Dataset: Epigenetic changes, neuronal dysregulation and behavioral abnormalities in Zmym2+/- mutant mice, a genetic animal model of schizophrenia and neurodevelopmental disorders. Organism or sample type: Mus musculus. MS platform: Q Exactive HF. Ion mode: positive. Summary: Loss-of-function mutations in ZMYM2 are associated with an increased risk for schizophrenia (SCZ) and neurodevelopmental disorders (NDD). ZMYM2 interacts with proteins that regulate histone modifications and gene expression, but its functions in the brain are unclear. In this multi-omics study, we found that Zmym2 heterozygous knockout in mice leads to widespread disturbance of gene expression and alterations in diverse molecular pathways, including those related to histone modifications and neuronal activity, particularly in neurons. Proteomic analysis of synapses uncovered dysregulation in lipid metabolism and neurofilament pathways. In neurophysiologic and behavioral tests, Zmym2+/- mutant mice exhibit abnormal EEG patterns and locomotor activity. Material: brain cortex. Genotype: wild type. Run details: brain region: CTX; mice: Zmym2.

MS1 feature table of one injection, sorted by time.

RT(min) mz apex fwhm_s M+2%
11.50 118.065 2.4e5 2 -
11.51 129.139 4.7e5 2 -
11.52 247.167 1.2e6 4 -
11.52 124.087 7.6e5 1 -
11.52 167.013 7.3e5 2 -
11.52 125.987 1.2e6 3 -
11.52 118.087 9.6e5 2 -
11.52 132.077 4.2e5 3 -
11.52 104.071 2.4e5 9 -
11.53 74.097 9.8e5 3 -
11.53 537.677 5.9e5 8 -
11.54 118.087 9.8e5 4 -
11.54 167.013 6.9e5 2 -
11.54 118.065 2.5e5 3 -
11.54 123.056 2.4e5 2 -
11.55 100.076 2.0e6 1 -
11.56 100.076 2.1e6 2 -
11.56 158.027 5.1e5 6 -
11.56 125.987 1.2e6 4 -
11.56 247.167 1.1e6 9 -
11.57 124.087 7.2e5 1 -
11.59 124.087 7.1e5 1 -
11.59 167.013 6.7e5 2 -
11.59 114.067 5.6e5 9 -
11.59 198.185 1.7e6 17 -
11.59 196.170 9.2e5 17 -
11.59 216.086 4.9e5 6 -
11.60 129.139 4.9e5 4 -
11.60 231.116 5.6e5 23 -
11.60 167.013 6.9e5 3 -
11.61 118.065 2.6e5 4 -
11.62 100.076 1.9e6 1 -
11.63 125.987 1.2e6 1 -
11.63 190.163 4.1e5 1 -
11.63 124.087 7.1e5 3 -
11.63 132.077 3.5e5 1 -
11.64 114.067 4.1e5 3 -
11.64 74.097 1.1e6 3 -
11.64 158.027 4.9e5 5 -
11.64 129.139 4.6e5 3 -
11.65 118.065 2.4e5 2 -
11.65 132.077 3.7e5 1 -
11.66 100.076 2.0e6 1 -
11.67 132.077 3.8e5 2 -
11.67 100.076 2.1e6 2 -
11.68 118.087 9.8e5 3 -
11.69 216.085 4.9e5 8 -
11.69 141.001 2.5e5 5 -
11.69 100.076 2.0e6 1 -
11.71 124.087 7.3e5 2 -
11.71 132.077 3.6e5 2 -
11.71 141.000 2.4e5 1 -
11.72 125.987 1.2e6 2 -
11.72 129.139 4.4e5 3 -
11.73 100.076 2.0e6 1 -
11.73 167.013 6.8e5 2 -
11.73 104.071 2.4e5 6 -
11.74 124.087 6.9e5 2 -
11.75 158.027 5.0e5 3 -
11.75 216.085 4.6e5 2 -
11.75 84.960 3.2e5 11 -
11.75 118.065 2.6e5 6 -
11.75 147.169 7.5e5 4 -
11.75 124.087 7.1e5 2 -
11.75 132.077 3.7e5 1 -
11.76 118.087 9.7e5 2 -
11.77 196.170 9.0e5 3 -
11.78 158.027 4.9e5 1 -
11.79 118.087 9.9e5 2 -
11.79 489.115 2.4e5 8 -
11.79 114.066 4.9e5 10 -
11.79 132.077 3.7e5 3 -
11.80 247.167 9.4e5 2 -
11.80 167.013 6.9e5 2 -
11.80 124.087 6.5e5 2 -
11.80 189.160 4.0e5 7 -
11.80 100.076 2.0e6 2 -
11.80 158.027 4.9e5 5 -
11.80 129.139 4.5e5 3 -
11.80 552.353 4.1e5 10 -
11.81 125.987 1.2e6 2 -
11.81 132.077 3.7e5 3 -
11.82 118.087 9.5e5 3 -
11.82 124.087 7.0e5 5 -
11.83 100.076 2.1e6 2 -
11.84 84.960 3.0e5 5 -
11.85 100.076 2.0e6 4 -
11.85 74.097 1.1e6 5 -
11.85 247.167 9.3e5 2 -
11.85 167.013 6.8e5 2 -
11.85 129.139 4.4e5 3 -
11.85 132.077 3.3e5 5 -
11.85 141.001 2.4e5 4 -
11.86 196.170 9.0e5 9 -
11.86 182.985 2.3e5 4 -
11.86 216.085 4.8e5 9 -
11.88 118.065 2.5e5 9 -
11.90 167.013 6.7e5 4 -
11.91 129.139 4.6e5 2 -
11.93 182.985 2.4e5 3 -
11.94 74.097 1.1e6 2 -
11.94 129.139 4.6e5 4 -
11.94 147.169 7.8e5 6 -
11.94 124.087 6.5e5 2 -
11.95 100.076 1.8e6 2 -
11.95 231.116 5.6e5 17 -
11.95 158.027 5.2e5 5 -
11.95 84.960 2.8e5 4 -
11.95 141.000 2.4e5 1 -
11.96 182.985 2.5e5 3 -
11.97 74.096 1.1e6 2 -
11.97 124.087 6.7e5 1 -
11.97 114.066 5.4e5 4 -
11.97 167.013 6.9e5 6 -
11.97 184.074 4.7e5 2 -
11.98 74.097 1.0e6 1 -
11.99 100.076 1.9e6 2 -
11.99 247.167 9.8e5 5 -
11.99 118.065 2.6e5 7 -
12.00 125.987 1.2e6 2 -
12.00 141.001 2.5e5 4 -
12.00 158.027 4.8e5 2 -
12.01 125.987 1.2e6 1 -
12.01 129.139 4.2e5 1 -
12.01 199.189 2.5e5 83 -
12.01 100.076 2.0e6 2 -
12.01 184.073 1.9e6 2 -
12.01 118.087 9.6e5 6 -
12.01 124.087 6.7e5 2 -
12.01 132.077 3.2e5 4 -
12.01 84.960 3.1e5 15 -
12.02 158.027 5.4e5 2 -
12.02 216.086 5.2e5 19 -
12.02 198.185 1.6e6 18 -
12.02 129.139 4.3e5 1 -
12.03 247.167 9.4e5 3 -
12.03 124.087 6.9e5 2 -
12.03 167.013 6.8e5 10 -
12.03 182.985 2.4e5 4 -
12.03 196.170 8.6e5 2 -
12.04 132.077 3.6e5 2 -
12.05 125.987 1.2e6 4 -
12.05 114.066 4.5e5 2 -
12.05 100.076 2.0e6 3 -
12.05 74.097 1.1e6 7 -
12.06 185.077 4.7e5 3 -
12.06 124.087 6.5e5 5 -
12.07 141.001 2.5e5 2 -
12.07 158.027 5.1e5 5 -
12.07 129.139 3.9e5 5 -
12.07 567.362 2.8e5 10 -
12.07 118.065 2.6e5 1 -
12.08 132.077 4.4e5 3 -
12.08 114.067 4.1e5 2 -
12.10 125.987 1.1e6 3 -
12.10 567.027 3.1e5 10 -
12.10 141.001 2.5e5 1 -
12.11 114.067 5.4e5 4 -
12.12 185.129 2.5e5 7 -
12.12 100.076 1.8e6 2 -
12.14 118.087 9.5e5 3 -
12.14 206.055 6.0e5 4 -
12.15 158.027 4.9e5 3 -
12.16 206.055 6.9e5 2 -
12.17 124.087 6.4e5 3 -
12.17 118.065 2.5e5 2 -
12.17 125.987 1.1e6 3 -
12.17 132.077 5.9e5 5 -
12.17 114.066 4.3e5 2 -
12.17 129.139 4.1e5 7 -
12.17 141.001 2.7e5 5 -
12.18 118.087 9.4e5 1 -
12.18 74.097 1.1e6 2 -
12.18 132.077 6.0e5 4 -
12.18 118.065 2.7e5 3 -
12.19 125.987 1.1e6 3 -
12.19 206.055 8.5e5 2 -
12.20 118.087 9.6e5 2 -
12.21 74.097 1.1e6 1 -
12.21 141.001 2.5e5 2 -
12.21 196.170 9.4e5 12 -
12.21 206.055 9.0e5 1 -
12.21 158.027 5.3e5 2 -
12.21 222.029 2.8e5 7 -
12.22 100.076 1.9e6 2 -
12.23 389.121 2.7e5 14 -
12.23 185.077 1.8e6 2 -
12.24 118.087 9.8e5 4 -
12.24 206.056 9.5e5 2 -
12.24 132.077 6.2e5 3 -
12.24 104.071 2.5e5 14 -
12.24 367.139 1.8e6 12 2
12.24 167.013 6.0e5 3 -
12.25 196.170 9.1e5 13 -
12.25 118.065 2.6e5 5 -
12.26 132.077 5.6e5 2 -
12.27 124.087 6.1e5 4 -
12.27 129.139 3.8e5 2 -
12.28 125.987 1.1e6 5 -
12.28 74.097 1.1e6 4 -
12.28 206.056 8.9e5 3 -
12.28 114.067 5.0e5 5 -
12.28 222.029 2.7e5 11 -
12.28 141.001 2.4e5 4 -
12.28 216.086 5.4e5 4 -
12.30 129.139 3.8e5 3 -
12.30 184.070 2.6e5 5 -
12.30 184.069 2.8e5 6 -
12.31 125.987 1.1e6 4 -
12.31 206.055 9.2e5 2 -
12.31 247.167 8.6e5 9 -
12.31 124.087 6.2e5 3 -
12.31 185.077 1.9e6 13 -
12.31 74.097 1.1e6 3 -
12.31 118.087 9.9e5 2 -
12.31 132.077 6.6e5 7 -
12.31 184.077 3.2e5 2 -
12.31 141.959 2.3e5 18 -
12.32 158.027 5.6e5 3 -
12.32 118.065 2.5e5 2 -
12.35 118.087 9.3e5 2 -
12.35 124.087 6.7e5 3 -
12.35 167.013 6.4e5 2 -
12.35 147.169 5.9e5 4 -
12.35 129.139 3.6e5 2 -
12.35 74.097 1.1e6 1 -
12.35 216.086 4.8e5 1 -
12.36 158.027 5.0e5 1 -
12.36 141.001 2.4e5 4 -
12.37 100.076 2.0e6 2 -
12.38 114.066 5.7e5 4 -
12.39 158.027 5.4e5 4 -
12.39 100.076 2.0e6 2 -
12.39 216.085 5.0e5 3 -
12.40 74.097 1.1e6 4 -
12.40 124.087 6.1e5 2 -
12.42 118.087 9.2e5 2 -
12.42 100.076 1.9e6 1 -
12.42 216.086 5.1e5 2 -
12.42 84.960 3.1e5 3 -
12.42 141.959 2.5e5 5 -
12.43 118.065 2.5e5 4 -
12.44 74.096 1.1e6 2 -
12.44 132.077 4.4e5 3 -
12.44 182.986 3.0e5 25 -
12.44 141.001 2.5e5 3 -
12.45 124.087 5.6e5 2 -
12.46 125.987 1.2e6 2 -
12.46 118.087 9.5e5 3 -
12.46 84.960 2.9e5 2 -
12.47 118.087 9.5e5 1 -
12.47 206.055 5.6e5 5 -
12.47 158.027 5.0e5 3 -
12.49 247.167 8.5e5 16 -
12.49 124.087 5.9e5 3 -
12.49 114.066 5.6e5 6 -
12.49 129.139 3.5e5 6 -
12.49 141.959 2.8e5 4 -
12.49 132.077 4.2e5 2 -
12.50 74.097 1.1e6 1 -
12.50 100.076 2.0e6 1 -
12.50 124.087 6.1e5 3 -
12.51 125.987 1.2e6 2 -
12.51 167.013 6.3e5 11 -
12.51 118.065 2.7e5 2 -
12.52 141.001 2.4e5 2 -
12.52 100.076 2.1e6 7 -
12.52 84.960 2.8e5 4 -
12.52 141.959 2.7e5 3 -
12.53 74.097 1.2e6 4 -
12.53 158.027 5.2e5 2 -
12.54 118.087 9.9e5 2 -
12.54 141.001 2.7e5 2 -
12.56 206.055 3.8e5 4 -
12.56 132.077 3.6e5 2 -
12.56 118.065 2.7e5 2 -
12.56 100.076 2.0e6 2 -
12.56 158.027 5.9e5 6 -
12.56 216.086 5.7e5 15 -
12.56 141.000 2.8e5 2 -
12.57 124.087 5.7e5 1 -
12.57 125.987 1.1e6 4 -
12.58 129.139 3.1e5 4 -
12.59 182.985 3.6e5 10 -
12.59 185.077 6.7e5 3 -
12.62 141.959 2.7e5 2 -
12.63 141.001 2.5e5 3 -
12.64 125.987 1.1e6 4 -
12.64 118.087 1.0e6 5 -
12.64 196.170 9.1e5 15 -
12.64 124.087 5.9e5 4 -
12.64 132.077 3.2e5 6 -
12.64 129.139 3.1e5 2 -
12.64 118.065 2.6e5 3 -
12.64 100.076 2.0e6 2 -
12.64 167.013 5.9e5 7 -
12.64 84.960 3.1e5 9 -
12.66 185.077 4.9e5 1 -
12.66 114.067 4.4e5 13 -
12.66 182.985 3.4e5 2 -
12.67 74.097 1.1e6 2 -
12.68 141.000 2.4e5 2 -
12.69 206.055 2.8e5 11 -
12.69 167.013 5.8e5 3 -
12.70 74.097 1.1e6 1 -
12.70 185.077 4.6e5 4 -
12.70 141.959 3.2e5 6 -
12.70 118.065 2.5e5 3 -
12.71 158.027 5.4e5 5 -
12.72 74.097 1.1e6 2 -
12.72 124.087 5.8e5 4 -
12.72 125.987 1.1e6 2 -
12.72 118.087 9.4e5 1 -
12.72 247.167 7.8e5 1 -
12.73 74.097 1.1e6 2 -
12.74 100.076 1.9e6 1 -
12.74 167.013 5.7e5 2 -
12.74 132.077 2.7e5 5 -
12.75 185.077 3.6e5 2 -
12.76 100.076 1.9e6 2 -
12.76 124.087 5.6e5 2 -
12.76 141.001 2.6e5 5 -
12.76 84.960 3.0e5 5 -
12.77 125.987 1.1e6 1 -
12.77 118.087 9.5e5 3 -
12.77 114.067 5.8e5 2 -
12.77 141.959 3.4e5 1 -
12.77 129.139 2.9e5 7 -
12.77 84.044 2.4e5 28 -
12.77 247.167 7.6e5 31 -
12.77 118.065 2.7e5 1 -
12.78 158.027 5.6e5 6 -
12.78 100.076 2.0e6 2 -
12.78 182.985 3.5e5 1 -
12.79 74.097 1.1e6 4 -
12.79 118.087 9.8e5 3 -
12.80 118.065 2.8e5 2 -
12.81 182.985 3.9e5 1 -
12.81 125.987 1.2e6 1 -
12.81 124.087 5.5e5 4 -
12.81 114.067 5.3e5 3 -
12.81 132.077 2.4e5 2 -
12.82 125.987 1.1e6 1 -
12.82 118.065 2.7e5 6 -
12.83 74.097 1.2e6 2 -
12.84 167.013 5.9e5 6 -
12.84 74.097 1.1e6 1 -
12.85 182.985 4.0e5 3 -
12.86 125.987 1.1e6 2 -
12.86 185.077 2.8e5 2 -
12.88 74.097 1.1e6 2 -
12.88 141.001 3.0e5 4 -
12.88 100.076 2.0e6 3 -
12.88 118.087 9.2e5 1 -
12.88 167.013 5.7e5 6 -
12.88 216.085 5.7e5 6 -
12.88 158.027 5.6e5 3 -
12.88 124.087 5.5e5 1 -
12.88 114.066 4.6e5 5 -
12.88 141.959 3.8e5 7 -
12.88 125.987 1.1e6 2 -
12.89 124.087 5.3e5 3 -
12.89 185.077 2.5e5 3 -
12.89 129.139 2.6e5 3 -
12.90 141.001 2.6e5 1 -
12.90 84.960 3.1e5 6 -
12.91 125.987 1.1e6 3 -
12.91 141.000 2.6e5 2 -
12.92 124.087 5.6e5 3 -
12.92 74.097 1.2e6 3 -
12.92 118.087 9.5e5 4 -
12.92 129.139 2.6e5 2 -
12.93 158.027 5.6e5 3 -
12.95 141.000 2.6e5 1 -
12.96 158.027 5.8e5 3 -
12.96 124.087 5.2e5 1 -
12.96 129.139 2.5e5 11 -
12.97 114.066 4.9e5 5 -
12.97 141.000 2.5e5 1 -
12.98 74.097 1.2e6 4 -
12.98 167.013 5.6e5 3 -
12.99 182.985 4.6e5 8 -
13.00 100.076 2.0e6 5 -
13.00 118.065 2.8e5 19 -
13.00 124.087 5.4e5 3 -
13.01 74.097 1.1e6 3 -
13.01 84.960 3.0e5 8 -
13.01 118.087 9.5e5 3 -
13.02 100.076 2.0e6 1 -
13.02 198.185 1.6e6 120 -
13.02 125.986 1.0e6 2 -
13.02 216.085 5.4e5 6 -
13.02 182.985 4.2e5 2 -
13.04 141.001 2.6e5 6 -
13.04 167.013 5.2e5 3 -
13.05 100.076 1.9e6 2 -
13.05 125.987 1.1e6 3 -
13.05 124.087 5.2e5 2 -
13.05 114.066 4.4e5 4 -
13.07 124.087 5.1e5 2 -
